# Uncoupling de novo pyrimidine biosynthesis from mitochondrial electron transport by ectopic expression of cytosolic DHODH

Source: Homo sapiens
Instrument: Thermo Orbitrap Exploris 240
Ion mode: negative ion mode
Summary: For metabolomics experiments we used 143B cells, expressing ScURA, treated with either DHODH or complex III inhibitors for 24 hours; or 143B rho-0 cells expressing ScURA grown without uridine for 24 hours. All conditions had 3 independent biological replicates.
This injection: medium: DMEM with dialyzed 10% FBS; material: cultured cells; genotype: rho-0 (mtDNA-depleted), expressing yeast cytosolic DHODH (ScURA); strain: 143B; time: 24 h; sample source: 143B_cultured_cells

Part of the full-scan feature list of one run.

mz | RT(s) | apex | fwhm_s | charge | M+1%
561.908 | 558 | 5.8e5 | 11 | - | -
641.912 | 558 | 2.8e5 | 7 | - | -
543.935 | 558 | 2.6e5 | 13 | - | -
626.951 | 558 | 1.7e5 | 13 | - | -
90.971 | 558 | 1.5e5 | 15 | - | -
166.994 | 559 | 2.0e5 | 13 | - | -
403.998 | 559 | 1.9e5 | 6 | - | -
96.960 | 560 | 5.5e5 | 30 | - | -
319.044 | 560 | 4.8e5 | 11 | - | -
308.978 | 561 | 3.5e5 | 8 | - | -
273.013 | 561 | 2.9e5 | 8 | - | -
417.020 | 561 | 2.2e5 | 11 | - | -
821.902 | 561 | 1.8e5 | 8 | - | -
430.993 | 561 | 1.7e5 | 12 | - | -
132.030 | 562 | 7.2e5 | 8 | - | -
362.050 | 562 | 3.2e5 | 8 | - | -
61.004 | 562 | 2.2e5 | 26 | - | -
146.025 | 562 | 1.5e5 | 7 | - | -
112.986 | 563 | 1.4e6 | 63 | - | -
300.040 | 564 | 3.2e5 | 10 | - | -
349.053 | 564 | 3.1e5 | 9 | - | -
742.068 | 564 | 2.6e5 | 10 | - | -
60.980 | 564 | 1.6e5 | 18 | - | -
174.947 | 565 | 2.2e5 | 11 | - | -
356.999 | 565 | 2.3e5 | 7 | - | -
61.000 | 566 | 6.2e5 | 6 | - | -
259.023 | 566 | 5.8e5 | 8 | - | -
401.051 | 567 | 3.0e5 | 8 | - | -
434.864 | 567 | 2.2e5 | 21 | - | -
236.903 | 567 | 1.9e5 | 13 | - | -
271.013 | 567 | 1.1e5 | 6 | - | -
116.929 | 568 | 1.3e6 | 6 | - | -
194.906 | 568 | 1.0e6 | 8 | - | -
197.895 | 568 | 6.7e5 | 7 | - | -
71.014 | 568 | 1.8e5 | 19 | - | -
275.089 | 569 | 5.6e5 | 8 | - | -
285.073 | 570 | 6.5e5 | 7 | - | -
171.139 | 571 | 5.9e5 | 15 | - | -
237.134 | 571 | 2.8e5 | 9 | - | -
489.076 | 572 | 5.3e5 | 8 | - | -
199.000 | 572 | 2.2e5 | 22 | - | -
255.224 | 572 | 1.9e5 | 21 | - | -
115.076 | 572 | 1.6e5 | 17 | - | -
102.056 | 572 | 1.5e5 | 21 | - | -
205.160 | 572 | 1.3e5 | 24 | - | -
237.983 | 573 | 2.9e5 | 10 | - | -
392.892 | 573 | 2.7e5 | 19 | - | -
237.124 | 574 | 5.8e5 | 13 | - | -
128.035 | 574 | 2.5e5 | 20 | - | -
158.944 | 574 | 2.1e5 | 17 | - | -
402.010 | 574 | 1.7e5 | 6 | - | -
168.981 | 575 | 7.1e5 | 8 | - | -
370.978 | 575 | 6.6e5 | 6 | - | -
282.963 | 575 | 3.7e5 | 10 | - | -
238.910 | 576 | 2.4e5 | 29 | - | -
213.186 | 576 | 1.6e5 | 13 | - | -
194.906 | 577 | 9.6e5 | 5 | - | -
284.911 | 577 | 8.5e5 | 6 | - | -
165.041 | 577 | 1.6e5 | 18 | - | -
271.228 | 578 | 2.2e5 | 22 | - | -
136.962 | 578 | 1.8e5 | 22 | - | -
174.947 | 579 | 3.3e5 | 7 | - | -
282.953 | 579 | 3.1e5 | 10 | - | -
236.990 | 579 | 2.3e5 | 14 | - | -
233.151 | 579 | 1.4e5 | 8 | - | -
744.083 | 580 | 3.0e5 | 11 | - | -
118.952 | 580 | 2.5e5 | 32 | - | -
300.039 | 581 | 5.4e5 | 9 | - | -
61.000 | 581 | 5.1e5 | 5 | - | -
60.986 | 581 | 4.7e5 | 10 | - | -
85.030 | 581 | 2.1e5 | 12 | - | -
667.064 | 581 | 2.5e5 | 11 | - | -
336.887 | 582 | 2.1e5 | 26 | - | -
311.044 | 582 | 2.0e5 | 18 | - | -
260.892 | 582 | 1.9e5 | 15 | - | -
224.916 | 582 | 1.9e5 | 10 | - | -
171.066 | 582 | 1.9e5 | 12 | - | -
293.176 | 583 | 2.2e5 | 8 | - | -
275.089 | 584 | 3.0e5 | 6 | - | -
184.961 | 584 | 2.1e5 | 19 | - | -
308.058 | 584 | 1.8e5 | 9 | - | -
588.075 | 585 | 7.3e5 | 9 | - | -
237.134 | 585 | 2.9e5 | 38 | - | -
149.009 | 585 | 1.3e5 | 8 | - | -
90.971 | 585 | 1.2e5 | 26 | - | -
63.809 | 585 | 1.1e5 | 7 | - | -
198.992 | 586 | 4.4e5 | 8 | - | -
102.056 | 586 | 1.4e5 | 8 | - | -
261.073 | 587 | 6.1e5 | 8 | - | -
96.009 | 587 | 1.7e5 | 8 | - | -
271.228 | 587 | 1.5e5 | 8 | - | -
241.217 | 588 | 4.3e5 | 13 | - | -
100.986 | 588 | 2.2e5 | 17 | - | -
196.939 | 588 | 2.1e5 | 22 | - | -
88.988 | 589 | 6.3e5 | 9 | - | -
166.975 | 590 | 2.5e5 | 7 | - | -
196.895 | 591 | 1.3e6 | 4 | - | -
247.057 | 591 | 5.3e5 | 6 | - | -
60.986 | 591 | 4.5e5 | 17 | - | -
158.944 | 591 | 2.2e5 | 5 | - | -
229.047 | 591 | 1.9e5 | 7 | - | -
71.014 | 591 | 1.6e5 | 9 | - | -
228.051 | 592 | 5.4e5 | 8 | - | -
136.962 | 592 | 1.4e5 | 5 | - | -
138.971 | 593 | 9.5e5 | 8 | - | -
111.009 | 593 | 5.5e5 | 10 | - | -
344.029 | 594 | 1.0e6 | 7 | - | -
161.046 | 594 | 1.5e5 | 7 | - | -
196.885 | 595 | 1.0e6 | 3 | - | -
264.942 | 595 | 9.4e5 | 6 | - | -
216.919 | 595 | 3.6e5 | 7 | - | -
504.943 | 595 | 2.6e5 | 13 | - | -
504.930 | 595 | 2.4e5 | 12 | - | -
226.862 | 596 | 5.7e5 | 56 | - | -
194.937 | 596 | 5.3e5 | 24 | - | -
288.987 | 596 | 2.3e5 | 8 | - | -
101.061 | 597 | 1.4e6 | 55 | - | -
602.910 | 597 | 4.3e5 | 9 | - | -
118.942 | 597 | 3.0e5 | 13 | - | -
282.953 | 597 | 2.3e5 | 12 | - | -
402.994 | 597 | 2.2e5 | 7 | - | -
195.927 | 597 | 3.2e5 | 9 | - | -
372.984 | 597 | 2.1e5 | 9 | - | -
98.956 | 598 | 5.5e5 | 8 | - | -
275.017 | 598 | 2.9e5 | 13 | - | -
176.917 | 598 | 2.3e5 | 7 | - | -
272.924 | 599 | 5.7e5 | 10 | - | -
336.859 | 599 | 5.6e5 | 7 | - | -
173.009 | 599 | 5.0e5 | 13 | - | -
472.976 | 599 | 5.0e5 | 11 | - | -
196.932 | 599 | 4.6e5 | 6 | - | -
392.872 | 599 | 2.3e5 | 5 | - | -
115.004 | 599 | 1.5e5 | 11 | - | -
218.905 | 600 | 1.9e5 | 8 | - | -
442.017 | 601 | 7.6e5 | 8 | - | -
174.937 | 601 | 3.2e5 | 15 | - | -
129.019 | 601 | 1.9e5 | 5 | - | -
213.186 | 601 | 1.1e5 | 6 | - | -
153.982 | 602 | 4.7e5 | 6 | - | -
158.935 | 602 | 2.2e5 | 9 | - | -
156.946 | 602 | 1.8e5 | 8 | - | -
85.030 | 603 | 2.4e5 | 34 | - | -
90.971 | 603 | 1.9e5 | 26 | - | -
162.982 | 604 | 2.9e5 | 17 | - | -
269.249 | 604 | 2.5e5 | 46 | - | -
118.952 | 604 | 2.3e5 | 16 | - | -
270.216 | 605 | 1.8e5 | 17 | - | -
96.009 | 605 | 1.5e5 | 7 | - | -
89.024 | 606 | 1.1e6 | 126 | - | -
194.946 | 606 | 2.2e5 | 32 | - | -
191.017 | 606 | 1.8e5 | 5 | - | -
158.944 | 606 | 1.4e5 | 12 | - | -
310.060 | 607 | 9.1e5 | 16 | - | -
226.863 | 607 | 4.7e5 | 7 | - | -
130.087 | 607 | 1.9e5 | 8 | - | -
194.906 | 608 | 1.1e6 | 4 | - | -
84.009 | 608 | 3.4e5 | 49 | - | -
458.938 | 608 | 1.9e5 | 11 | - | -
281.161 | 608 | 1.7e5 | 29 | - | -
61.007 | 609 | 1.5e5 | 6 | - | -
604.070 | 610 | 5.0e5 | 7 | - | -
438.913 | 611 | 3.5e5 | 8 | - | -
317.045 | 611 | 3.2e5 | 8 | - | -
143.108 | 611 | 1.3e5 | 9 | - | -
481.977 | 612 | 7.7e5 | 12 | - | -
678.985 | 612 | 5.1e5 | 9 | - | -
60.009 | 612 | 4.9e5 | 52 | - | -
436.955 | 612 | 4.1e5 | 11 | - | -
168.991 | 612 | 3.4e5 | 11 | - | -
184.961 | 612 | 2.1e5 | 35 | - | -
285.271 | 612 | 2.0e5 | 22 | - | -
430.993 | 612 | 1.8e5 | 11 | - | -
514.952 | 613 | 3.7e5 | 10 | - | -
98.967 | 613 | 2.6e5 | 23 | - | -
196.895 | 613 | 1.4e6 | 18 | - | -
360.970 | 613 | 1.2e6 | 14 | - | -
154.966 | 613 | 3.8e5 | 13 | - | -
480.929 | 613 | 2.6e5 | 12 | - | -
178.884 | 613 | 1.4e5 | 13 | - | -
259.022 | 613 | 1.3e5 | 9 | - | -
700.967 | 614 | 3.0e5 | 11 | - | -
199.000 | 614 | 2.8e5 | 22 | - | -
274.872 | 614 | 1.5e5 | 11 | - | -
82.030 | 615 | 1.6e5 | 11 | - | -
402.045 | 616 | 6.9e5 | 8 | - | -
458.947 | 616 | 4.1e5 | 18 | - | -
402.055 | 617 | 5.3e5 | 6 | - | -
195.992 | 617 | 4.4e5 | 6 | - | -
166.994 | 617 | 2.2e5 | 8 | - | -
286.068 | 618 | 2.3e5 | 8 | - | -
382.952 | 618 | 2.2e5 | 13 | - | -
71.014 | 618 | 1.5e5 | 9 | - | -
260.892 | 618 | 1.2e5 | 7 | - | -
404.003 | 619 | 2.6e5 | 8 | - | -
271.228 | 619 | 1.8e5 | 26 | - | -
61.000 | 620 | 6.8e5 | 8 | - | -
264.018 | 620 | 2.8e5 | 6 | - | -
326.061 | 620 | 1.7e5 | 6 | - | -
238.910 | 620 | 1.7e5 | 15 | - | -
131.071 | 620 | 1.7e5 | 19 | - | -
368.999 | 621 | 6.7e5 | 13 | - | -
128.035 | 621 | 1.5e5 | 9 | - | -
143.108 | 621 | 1.5e5 | 13 | - | -
60.009 | 622 | 5.3e5 | 14 | - | -
115.004 | 622 | 1.3e5 | 9 | - | -
60.969 | 623 | 1.6e5 | 13 | - | -
422.087 | 624 | 4.9e5 | 8 | - | -
173.009 | 624 | 2.3e5 | 8 | - | -
216.928 | 624 | 1.9e5 | 30 | - | -
194.906 | 625 | 8.7e5 | 16 | - | -
239.140 | 625 | 2.6e5 | 21 | - | -
236.931 | 626 | 1.6e5 | 8 | - | -
430.993 | 627 | 1.9e5 | 9 | - | -
205.160 | 628 | 1.8e5 | 14 | - | -
185.082 | 629 | 1.6e5 | 12 | - | -
306.077 | 629 | 2.5e5 | 37 | - | -
399.009 | 629 | 1.9e5 | 9 | - | -
226.865 | 630 | 4.3e5 | 18 | - | -
156.946 | 631 | 2.4e5 | 24 | - | -
199.134 | 631 | 2.2e5 | 20 | - | -
87.045 | 631 | 1.5e5 | 21 | - | -
71.014 | 631 | 1.4e5 | 8 | - | -
96.009 | 631 | 1.3e5 | 8 | - | -
60.009 | 632 | 4.4e5 | 27 | - | -
82.030 | 632 | 2.0e5 | 10 | - | -
128.035 | 632 | 1.7e5 | 8 | - | -
118.952 | 632 | 1.5e5 | 12 | - | -
117.929 | 633 | 2.5e5 | 41 | - | -
196.895 | 634 | 8.0e5 | 11 | - | -
226.862 | 635 | 5.1e5 | 105 | - | -
581.031 | 635 | 2.5e5 | 9 | - | -
543.952 | 636 | 4.3e5 | 13 | - | -
697.947 | 636 | 1.5e5 | 12 | - | -
601.009 | 637 | 5.3e5 | 10 | - | -
64.337 | 637 | 2.0e5 | 7 | - | -
85.029 | 637 | 1.6e5 | 10 | - | -
641.942 | 638 | 1.8e5 | 10 | - | -
196.895 | 639 | 8.3e5 | 8 | - | -
543.965 | 639 | 6.4e5 | 12 | - | -
577.903 | 639 | 2.1e5 | 12 | - | -
565.947 | 640 | 2.2e5 | 10 | - | -
578.901 | 640 | 1.8e5 | 14 | - | -
224.916 | 640 | 1.6e5 | 6 | - | -
115.004 | 641 | 1.6e5 | 8 | - | -
100.040 | 641 | 1.2e5 | 8 | - | -
360.970 | 643 | 1.6e5 | 6 | - | -
171.066 | 643 | 1.4e5 | 8 | - | -
196.939 | 644 | 4.7e5 | 24 | - | -
195.906 | 644 | 2.8e5 | 65 | - | -
281.161 | 644 | 1.6e5 | 22 | - | -
306.076 | 644 | 2.2e5 | 42 | - | -
193.108 | 644 | 1.3e5 | 8 | - | -
60.999 | 647 | 6.2e5 | 5 | - | -
88.040 | 647 | 1.8e5 | 7 | - | -
213.186 | 647 | 1.7e5 | 8 | - | -
71.014 | 648 | 1.7e5 | 9 | - | -
166.994 | 648 | 1.2e5 | 5 | - | -
185.155 | 649 | 1.9e5 | 23 | - | -
228.932 | 649 | 1.3e5 | 10 | - | -
121.030 | 650 | 1.3e5 | 13 | - | -
100.986 | 651 | 3.5e5 | 13 | - | -
224.916 | 651 | 1.9e5 | 21 | - | -
271.228 | 651 | 1.8e5 | 24 | - | -
89.043 | 651 | 1.7e5 | 13 | - | -
85.030 | 652 | 1.9e5 | 16 | - | -
205.160 | 652 | 1.3e5 | 8 | - | -
90.934 | 653 | 1.9e5 | 8 | - | -
264.018 | 654 | 1.8e5 | 7 | - | -
197.097 | 654 | 1.4e5 | 9 | - | -
258.913 | 655 | 2.9e5 | 22 | - | -
60.999 | 656 | 4.2e5 | 9 | - | -
156.946 | 656 | 2.8e5 | 15 | - | -
162.960 | 656 | 1.9e5 | 34 | - | -
61.000 | 657 | 5.7e5 | 9 | - | -
118.952 | 659 | 1.9e5 | 6 | - | -
158.944 | 659 | 1.8e5 | 13 | - | -
171.103 | 660 | 5.5e5 | 18 | - | -
285.271 | 660 | 1.7e5 | 15 | - | -
131.071 | 660 | 1.6e5 | 10 | - | -
237.134 | 661 | 2.9e5 | 32 | - | -
199.134 | 661 | 2.6e5 | 52 | - | -
82.030 | 661 | 1.3e5 | 10 | - | -
156.943 | 664 | 1.1e5 | 8 | - | -
236.931 | 665 | 4.2e5 | 24 | - | -
61.005 | 665 | 2.2e5 | 28 | - | -
166.054 | 667 | 6.2e5 | 40 | - | -
90.971 | 667 | 2.8e5 | 21 | - | -
185.082 | 667 | 1.6e5 | 8 | - | -
130.087 | 667 | 1.1e5 | 8 | - | -
199.170 | 668 | 5.4e5 | 68 | - | -
87.045 | 668 | 1.6e5 | 14 | - | -
118.952 | 668 | 1.5e5 | 8 | - | -
184.968 | 668 | 1.5e5 | 9 | - | -
196.939 | 669 | 1.1e6 | 17 | - | -
75.009 | 670 | 5.7e5 | 79 | - | -
316.898 | 670 | 2.9e5 | 36 | - | -
153.067 | 671 | 3.9e5 | 16 | - | -
281.161 | 671 | 1.9e5 | 35 | - | -
103.999 | 671 | 1.5e5 | 12 | - | -
143.108 | 672 | 1.7e5 | 10 | - | -
199.098 | 672 | 1.2e5 | 9 | - | -
210.992 | 673 | 1.1e6 | 9 | - | -
213.150 | 673 | 2.2e5 | 15 | - | -
199.000 | 673 | 2.1e5 | 28 | - | -
302.052 | 674 | 4.7e5 | 8 | - | -
320.062 | 675 | 1.4e6 | 7 | - | -
213.186 | 675 | 1.7e5 | 7 | - | -
416.866 | 675 | 1.4e5 | 8 | - | -
156.946 | 676 | 6.9e5 | 22 | - | -
94.981 | 676 | 6.6e5 | 93 | - | -
122.968 | 676 | 1.8e5 | 14 | - | -
82.030 | 676 | 1.6e5 | 7 | - | -
61.000 | 679 | 5.9e5 | 7 | - | -
85.030 | 680 | 2.0e5 | 16 | - | -
117.929 | 682 | 2.4e5 | 7 | - | -
285.271 | 683 | 2.1e5 | 28 | - | -
88.040 | 683 | 1.4e5 | 9 | - | -
131.071 | 684 | 2.0e5 | 25 | - | -
230.914 | 685 | 2.0e5 | 8 | - | -
218.920 | 685 | 1.7e5 | 19 | - | -
255.001 | 686 | 2.6e5 | 7 | - | -
89.043 | 686 | 1.5e5 | 15 | - | -
294.916 | 687 | 3.5e5 | 53 | - | -
293.176 | 687 | 1.4e5 | 20 | - | -
343.043 | 688 | 4.4e5 | 11 | - | -
145.098 | 688 | 1.6e5 | 11 | - | -
365.025 | 689 | 1.7e5 | 7 | - | -
157.123 | 690 | 2.8e5 | 15 | - | -
269.249 | 690 | 2.4e5 | 76 | - | -
416.866 | 690 | 2.3e5 | 20 | - | -
255.993 | 690 | 2.2e5 | 11 | - | -
492.861 | 690 | 2.2e5 | 29 | - | -
216.854 | 691 | 1.8e5 | 6 | - | -
256.241 | 691 | 1.7e5 | 7 | - | -
165.041 | 692 | 2.7e5 | 31 | - | -
213.150 | 692 | 1.8e5 | 27 | - | -
274.882 | 693 | 9.3e5 | 16 | - | -
184.961 | 693 | 2.4e5 | 82 | - | -
249.885 | 693 | 1.7e5 | 16 | - | -
162.982 | 694 | 2.5e5 | 78 | - | -
234.936 | 694 | 1.5e5 | 6 | - | -
272.924 | 695 | 2.1e5 | 7 | - | -
185.155 | 696 | 1.9e5 | 27 | - | -
176.961 | 698 | 2.6e5 | 23 | - | -
85.030 | 698 | 1.4e5 | 8 | - | -
60.995 | 699 | 9.9e5 | 5 | - | -
61.000 | 699 | 6.7e5 | 4 | - | -
198.980 | 699 | 5.8e5 | 11 | - | -
230.914 | 699 | 1.7e5 | 11 | - | -
281.161 | 700 | 2.5e5 | 6 | - | -
100.986 | 700 | 2.4e5 | 12 | - | -
152.986 | 701 | 7.8e5 | 13 | - | -
80.965 | 701 | 5.0e5 | 24 | - | -
68.996 | 701 | 2.9e5 | 27 | - | -
60.969 | 701 | 2.0e5 | 7 | - | -
218.958 | 701 | 1.6e5 | 7 | - | -
112.986 | 702 | 1.4e6 | 124 | - | -
248.887 | 702 | 2.2e5 | 16 | - | -
197.976 | 703 | 4.1e5 | 9 | - | -
344.319 | 703 | 3.4e5 | 15 | - | -
143.071 | 706 | 2.6e5 | 6 | - | -
112.937 | 706 | 6.3e5 | 8 | - | -
89.043 | 706 | 1.4e5 | 20 | - | -
392.876 | 707 | 2.1e5 | 5 | - | -
166.994 | 707 | 2.0e5 | 12 | - | -
82.030 | 707 | 1.6e5 | 8 | - | -
252.934 | 707 | 1.4e5 | 20 | - | -
216.925 | 709 | 2.1e5 | 8 | - | -
61.000 | 710 | 6.2e5 | 8 | - | -
371.050 | 711 | 2.7e5 | 9 | - | -
87.045 | 711 | 2.3e5 | 23 | - | -
199.000 | 711 | 1.8e5 | 47 | - | -
547.014 | 712 | 2.5e5 | 11 | - | -
131.083 | 712 | 1.3e5 | 9 | - | -
173.104 | 713 | 1.0e6 | 14 | - | -
525.032 | 713 | 2.6e5 | 19 | - | -
85.030 | 713 | 1.5e5 | 14 | - | -
71.014 | 714 | 1.5e5 | 12 | - | -
61.000 | 715 | 6.6e5 | 6 | - | -
272.934 | 715 | 3.0e5 | 32 | - | -
61.005 | 715 | 2.6e5 | 10 | - | -
700.996 | 715 | 2.1e5 | 5 | - | -
195.086 | 715 | 1.6e5 | 8 | - | -
258.913 | 715 | 1.5e5 | 17 | - | -
60.986 | 716 | 5.8e5 | 5 | - | -
270.215 | 716 | 1.1e5 | 4 | - | -
234.923 | 718 | 3.6e5 | 19 | - | -
196.895 | 719 | 3.7e5 | 23 | - | -
84.009 | 719 | 2.9e5 | 12 | - | -
90.971 | 719 | 2.0e5 | 16 | - | -
281.161 | 719 | 1.8e5 | 17 | - | -
117.929 | 719 | 1.2e5 | 12 | - | -
100.986 | 720 | 2.4e5 | 28 | - | -
269.249 | 720 | 2.2e5 | 5 | - | -
428.822 | 721 | 1.5e5 | 11 | - | -
271.228 | 721 | 1.6e5 | 10 | - | -
338.988 | 722 | 2.0e5 | 11 | - | -
143.071 | 723 | 2.4e5 | 25 | - | -
102.056 | 723 | 1.4e5 | 9 | - | -
239.140 | 726 | 2.5e5 | 14 | - | -
